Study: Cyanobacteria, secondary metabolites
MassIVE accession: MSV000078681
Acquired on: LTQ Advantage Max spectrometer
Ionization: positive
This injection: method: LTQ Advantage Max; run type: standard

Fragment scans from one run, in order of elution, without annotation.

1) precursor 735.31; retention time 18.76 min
'658.329': 100, '559.157': 80, '718.784': 43, '719.532': 28, '659.324': 27, '560.315': 12,
'693.470': 12, '684.355': 11, '374.175': 6, '703.237': 6, '581.388': 5, '474.478': 4,
'496.423': 4, '685.230': 3

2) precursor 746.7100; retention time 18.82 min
'730.768': 100, '730.010': 87, '680.481': 70, '581.330': 34, '681.515': 25, '559.182': 24,
'684.081': 12, '560.256': 10, '706.384': 10, '582.311': 9, '658.492': 6, '583.446': 5,
'682.453': 4, '714.077': 4

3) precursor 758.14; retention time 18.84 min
'706.405': 100, '707.436': 77, '708.490': 27, '709.656': 5, '581.447': 4, '627.364': 3,
'551.462': 3, '742.281': 3, '549.466': 2, '741.405': 2, '474.461': 2, '582.441': 2,
'550.420': 2, '520.456': 2

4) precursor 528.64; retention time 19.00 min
'462.922': 100, '463.994': 11, '393.285': 6, '448.726': 5, '493.481': 2, '466.449': 2,
'394.238': 1, '400.369': 1, '511.277': 1, '499.485': 1, '399.167': 1, '511.953': 1,
'465.178': 1, '496.270': 1

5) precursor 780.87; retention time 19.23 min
'549.220': 100, '721.246': 94, '763.888': 55, '744.575': 31, '749.425': 28, '682.098': 27,
'708.716': 26, '609.683': 19, '722.552': 18, '537.470': 18, '555.111': 16, '498.406': 15,
'484.487': 14, '693.199': 14

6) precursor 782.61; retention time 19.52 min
'723.627': 100, '750.484': 62, '766.636': 62, '765.786': 60, '710.190': 46, '537.745': 33,
'646.771': 27, '406.820': 24, '441.830': 21, '746.967': 21, '671.441': 20, '585.547': 19,
'754.464': 19, '745.503': 18

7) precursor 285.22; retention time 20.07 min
'87.966': 100, '267.230': 98, '243.213': 70, '216.885': 60, '101.994': 37, '173.098': 32,
'89.009': 30, '239.010': 27, '215.152': 26, '175.228': 26, '149.049': 22, '241.084': 22,
'225.029': 20, '268.147': 19
